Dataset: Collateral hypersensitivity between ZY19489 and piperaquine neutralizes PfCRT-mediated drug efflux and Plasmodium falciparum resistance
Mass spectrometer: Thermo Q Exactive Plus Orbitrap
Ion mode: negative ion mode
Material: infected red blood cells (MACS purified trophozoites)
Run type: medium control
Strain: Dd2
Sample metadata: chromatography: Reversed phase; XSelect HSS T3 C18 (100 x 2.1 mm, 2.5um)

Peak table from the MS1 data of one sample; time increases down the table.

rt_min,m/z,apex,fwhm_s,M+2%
15.00,214.969,1.0e5,66,-
15.00,219.030,8.9e4,33,-
15.01,263.035,1.0e5,28,-
15.03,244.155,1.5e5,20,-
15.04,355.261,2.9e5,9,-
15.04,184.098,1.3e5,63,-
15.04,304.177,1.0e5,27,-
15.04,280.132,9.5e4,15,-
15.04,218.103,7.3e4,66,-
15.05,243.171,8.6e4,38,-
15.06,302.161,1.1e5,34,-
15.07,217.072,4.9e5,7,-
15.10,152.019,2.5e5,41,-
15.10,270.135,2.4e5,7,-
15.10,219.087,1.7e5,17,-
15.10,131.014,8.5e4,41,-
15.10,196.098,7.9e4,34,-
15.10,256.156,7.4e4,33,-
15.10,174.961,6.6e4,19,-
15.11,195.027,1.5e5,33,-
15.11,221.023,1.5e5,31,-
15.11,196.026,1.5e5,40,-
15.11,194.030,1.4e5,37,-
15.11,210.077,8.6e4,6,-
15.11,127.001,8.5e4,57,-
15.11,133.009,7.5e4,41,-
15.11,178.018,7.3e4,33,-
15.12,239.034,8.5e4,31,-
15.13,153.016,3.2e5,41,-
15.13,289.166,3.1e5,32,-
15.13,151.020,1.8e5,41,-
15.13,197.022,1.5e5,40,-
15.13,238.037,1.1e5,30,-
15.13,159.030,6.7e4,7,-
15.13,194.119,6.4e4,13,-
15.14,169.087,4.8e5,11,-
15.14,275.150,9.8e4,33,-
15.14,169.048,8.5e4,62,-
15.14,214.072,6.6e4,9,-
15.19,217.035,1.2e5,27,-
15.20,287.242,9.0e4,9,-
15.20,213.077,8.6e4,7,-
15.20,202.109,7.6e4,16,-
15.20,165.038,6.6e4,26,-
15.21,164.035,2.6e5,5,-
15.22,183.103,8.0e4,14,-
15.23,286.239,5.1e5,9,-
15.23,129.056,3.4e5,9,-
15.23,284.114,2.1e5,6,-
15.23,187.061,1.7e5,7,-
15.23,182.009,8.6e4,5,-
15.23,293.140,6.3e4,6,-
15.24,225.999,7.5e4,6,-
15.25,358.224,1.5e5,9,-
15.25,316.124,1.2e5,7,-
15.25,317.120,1.1e5,7,-
15.25,138.020,7.3e4,10,-
15.25,292.123,7.0e4,6,-
15.25,317.197,6.4e4,8,-
15.26,319.213,5.9e5,5,-
15.26,265.127,5.9e5,8,-
15.26,272.117,4.2e5,7,24
15.26,241.106,2.8e5,8,16
15.26,246.120,2.3e5,8,-
15.26,326.202,1.8e5,5,-
15.26,204.109,1.6e5,8,-
15.26,357.049,1.3e5,8,-
15.26,271.120,1.2e5,8,-
15.26,185.099,1.0e5,7,-
15.26,175.061,9.6e4,6,-
15.26,286.133,7.4e4,6,-
15.26,204.015,7.2e4,5,-
15.26,277.129,6.2e4,6,-
15.27,222.023,7.8e4,6,-
15.28,388.271,5.9e5,8,-
15.28,248.116,1.2e5,8,-
15.28,333.192,1.2e5,8,-
15.28,192.067,1.1e5,5,-
15.28,287.129,1.0e5,6,-
15.28,217.125,9.7e4,8,-
15.28,293.119,9.3e4,6,-
15.28,392.266,8.7e4,6,-
15.28,245.120,7.4e4,11,-
15.29,247.117,4.5e5,8,60
15.29,202.113,3.4e5,8,-
15.29,264.131,3.2e5,8,-
15.29,224.129,2.9e5,9,-
15.29,167.071,2.5e5,8,-
15.29,214.145,2.0e5,21,-
15.29,139.077,1.7e5,13,-
15.29,315.182,1.3e5,6,-
15.29,144.046,9.9e4,5,-
15.29,226.072,9.1e4,6,-
15.29,195.030,7.6e4,34,-
15.29,207.101,7.5e4,8,-
15.29,195.079,7.1e4,8,-
15.29,196.134,6.6e4,25,-
15.29,272.151,6.6e4,33,-
15.30,146.061,1.5e5,5,-
15.30,239.090,1.4e5,11,-
15.30,260.106,1.3e5,7,-
15.31,261.096,2.6e5,8,-
15.31,384.240,1.6e5,7,-
15.31,113.097,9.5e4,9,-
15.31,263.111,2.8e5,8,-
15.31,242.140,2.5e5,24,-
15.31,386.255,1.8e5,9,-
15.31,262.115,1.4e5,8,-
15.31,260.100,1.2e5,7,-
15.31,294.169,1.2e5,14,-
15.31,242.213,9.1e4,16,-
15.32,316.213,8.9e4,17,-
15.33,258.135,2.1e5,14,-
15.33,401.339,1.1e5,45,-
15.33,157.073,7.7e4,10,-
15.35,219.087,2.4e5,5,-
15.35,212.129,1.2e5,48,-
15.36,143.108,4.7e5,8,-
15.36,186.077,3.9e5,11,-
15.36,198.114,3.8e5,32,-
15.36,345.276,2.5e5,8,-
15.36,203.093,1.4e5,8,-
15.36,284.223,1.4e5,11,-
15.36,180.103,1.0e5,33,-
15.40,305.024,2.0e5,5,-
15.41,231.087,4.4e5,6,-
15.41,203.093,1.6e5,7,-
15.41,303.193,1.5e5,13,-
15.41,204.124,8.3e4,14,-
15.41,214.109,6.7e4,15,-
15.42,191.093,3.0e5,7,-
15.42,197.082,1.6e5,10,-
15.42,212.093,1.4e5,10,-
15.42,169.062,1.2e5,8,-
15.42,159.106,6.9e4,7,-
15.45,235.096,8.8e4,4,-
15.46,251.112,3.4e5,7,-
15.46,189.094,2.1e5,7,-
15.46,166.087,1.5e5,9,-
15.46,227.090,1.1e5,7,-
15.46,259.097,1.1e5,6,-
15.46,174.988,1.1e5,5,-
15.46,374.255,1.0e5,7,-
15.46,152.072,9.9e4,8,-
15.46,258.207,7.4e4,9,-
15.46,153.092,7.0e4,10,-
15.46,305.197,6.8e4,5,-
15.47,186.114,4.5e5,6,-
15.47,170.119,4.0e5,53,-
15.47,228.161,2.9e5,305,-
15.47,226.070,1.6e5,4,-
15.47,234.090,1.5e5,26,-
15.47,250.115,1.5e5,7,-
15.47,188.035,1.4e5,5,-
15.47,230.140,1.0e5,10,-
15.47,184.134,9.9e4,11,-
15.47,258.101,7.6e4,6,-
15.47,290.197,7.6e4,11,-
15.48,342.013,9.1e4,6,-
15.49,215.093,1.8e5,4,-
15.49,199.051,7.8e4,4,-
15.49,145.090,6.4e4,2,-
15.49,250.091,6.3e4,5,-
15.51,181.123,1.4e5,4,-
15.51,328.955,1.1e5,4,-
15.51,278.116,6.8e4,21,-
15.52,261.135,1.1e5,5,-
15.66,394.105,7.6e4,6,-
15.68,272.024,1.8e5,6,5
15.68,300.218,1.0e5,9,-
15.72,263.997,8.4e4,5,-
15.72,305.024,7.1e4,6,-
15.73,303.193,2.8e5,11,-
15.73,286.166,2.7e5,16,-
15.73,262.122,8.8e4,9,33
15.76,299.234,7.3e4,16,-
15.80,306.193,6.9e4,18,-
15.83,282.148,5.2e5,11,32
15.84,360.182,6.4e4,12,-
15.91,357.276,1.1e5,11,-
15.96,300.255,1.7e5,22,-
15.99,411.396,1.1e5,10,-
15.99,293.140,8.3e4,7,-
16.04,391.268,8.5e4,7,33
16.05,392.264,1.8e5,7,-
16.09,277.018,5.5e5,5,5
16.09,271.954,1.9e5,5,9
16.09,266.104,7.0e4,7,-
16.11,347.024,7.9e4,6,-
16.14,415.355,2.3e5,18,4
16.15,391.310,8.3e4,15,33
16.17,256.229,2.8e5,9,-
16.19,337.227,1.7e5,10,31
16.20,361.271,4.2e5,10,2
16.20,347.256,1.4e5,10,-
16.20,576.787,8.2e4,43,-
16.24,343.261,8.9e4,16,-
16.35,272.114,2.6e5,7,-
16.37,516.765,1.4e5,42,-
16.38,260.187,9.3e4,22,-
